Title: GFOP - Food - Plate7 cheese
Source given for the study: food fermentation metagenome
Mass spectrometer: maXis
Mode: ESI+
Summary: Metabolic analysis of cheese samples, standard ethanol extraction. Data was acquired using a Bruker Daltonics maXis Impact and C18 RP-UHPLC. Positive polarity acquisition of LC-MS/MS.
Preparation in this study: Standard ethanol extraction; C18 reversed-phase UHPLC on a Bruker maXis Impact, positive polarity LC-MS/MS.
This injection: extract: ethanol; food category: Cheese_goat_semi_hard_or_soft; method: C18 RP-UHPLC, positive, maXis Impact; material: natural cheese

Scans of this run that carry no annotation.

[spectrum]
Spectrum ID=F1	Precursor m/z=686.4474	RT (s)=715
m/z | int
176.0654 | 5
331.2109 | 3
359.2024 | 2
365.2223 | 3
394.2397 | 2
394.7409 | 3
399.2455 | 2
417.2471 | 3
423.2658 | 10
452.2660 | 3
475.2855 | 5
496.3220 | 3
569.3740 | 2
591.3593 | 2
649.4058 | 2
650.4114 | 2
670.7821 | 4
671.1186 | 6
671.4511 | 4
683.4331 | 5
686.4483 | 100

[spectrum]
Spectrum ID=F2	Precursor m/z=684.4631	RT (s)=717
m/z | int
87.0450 | 39
135.0002 | 58
162.0475 | 43
200.1215 | 42
394.2460 | 39
409.2639 | 42
418.2530 | 42
423.2607 | 67
438.2793 | 100
452.2830 | 52
467.3127 | 57
481.3112 | 67
481.8027 | 37
559.5158 | 99
649.4292 | 43
670.7714 | 74
671.1116 | 81
671.4513 | 39

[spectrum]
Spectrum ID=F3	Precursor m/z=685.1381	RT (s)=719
m/z | int
87.0437 | 66
117.0904 | 68
135.0042 | 54
176.0670 | 51
200.1190 | 50
313.1961 | 58
380.2449 | 50
389.2526 | 48
400.7664 | 50
409.2678 | 73
438.2878 | 57
447.2841 | 52
452.7834 | 54
467.3114 | 51
505.3370 | 53
533.3315 | 54
534.3268 | 50
559.5086 | 70
621.4158 | 52
670.7783 | 77
671.1049 | 60
679.4570 | 71
683.4350 | 100

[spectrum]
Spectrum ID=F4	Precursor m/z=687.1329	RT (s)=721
m/z | int
117.0891 | 2
134.9996 | 2
175.1350 | 4
176.0663 | 2
351.2238 | 4
371.2368 | 2
380.7507 | 2
389.2487 | 2
400.2574 | 2
409.2622 | 3
447.3007 | 4
467.3041 | 4
467.8014 | 2
496.3253 | 4
505.3322 | 3
506.3427 | 2
525.3883 | 2
525.8600 | 2
533.3272 | 2
559.5266 | 2
621.4197 | 3
671.1083 | 3
679.4490 | 2
684.4335 | 2
685.3534 | 2
685.4325 | 11
687.1313 | 100

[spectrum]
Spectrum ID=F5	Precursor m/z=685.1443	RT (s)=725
m/z | int
99.0809 | 52
135.0024 | 73
176.0647 | 59
380.2397 | 53
409.2600 | 49
409.7653 | 58
438.7887 | 48
447.2916 | 44
467.3040 | 100
505.3366 | 45
516.3438 | 44
563.3696 | 45
622.4188 | 45
679.4556 | 93
680.4752 | 44
683.4186 | 79

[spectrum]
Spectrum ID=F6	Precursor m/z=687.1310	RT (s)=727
m/z | int
135.0024 | 3
162.0491 | 3
176.0674 | 3
186.1243 | 3
273.1857 | 3
342.2179 | 3
380.2456 | 3
389.2526 | 3
409.2685 | 6
438.2918 | 4
447.2915 | 4
467.3004 | 4
505.3331 | 3
563.3771 | 4
621.4177 | 3
671.1335 | 3
685.4378 | 11
687.1339 | 100

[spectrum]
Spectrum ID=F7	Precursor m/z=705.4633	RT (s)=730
m/z | int
87.0482 | 4
394.2426 | 7
417.2453 | 4
423.2679 | 4
423.7630 | 4
452.2821 | 5
452.7821 | 3
475.2820 | 5
481.3033 | 7
533.3337 | 4
591.3694 | 5
597.3889 | 4
649.4228 | 4
686.8093 | 4
687.1294 | 6
687.4579 | 4
690.4490 | 9
705.4630 | 100

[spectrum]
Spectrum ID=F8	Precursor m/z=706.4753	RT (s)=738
m/z | int
135.0029 | 6
176.0623 | 5
351.2232 | 5
394.2435 | 4
409.2661 | 4
438.7895 | 5
563.3767 | 4
679.4671 | 4
706.4761 | 100

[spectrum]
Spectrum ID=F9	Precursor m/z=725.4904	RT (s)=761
m/z | int
135.0018 | 15
409.2681 | 5
685.4348 | 11
686.4337 | 5
725.4969 | 100

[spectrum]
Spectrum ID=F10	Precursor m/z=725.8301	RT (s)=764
m/z | int
135.0031 | 4
176.0680 | 8
226.9510 | 5
467.3077 | 5
496.3297 | 6
505.3380 | 4
525.3514 | 4
621.4211 | 4
685.4256 | 8
687.4438 | 4
725.8304 | 100

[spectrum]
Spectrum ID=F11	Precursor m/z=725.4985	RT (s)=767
m/z | int
135.0071 | 6
176.0637 | 7
409.2639 | 9
505.3373 | 8
525.3401 | 9
686.4387 | 6
725.4944 | 100

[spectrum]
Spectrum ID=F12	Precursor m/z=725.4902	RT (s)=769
m/z | int
135.0020 | 8
158.9604 | 6
176.0701 | 8
685.4366 | 11
725.4948 | 100
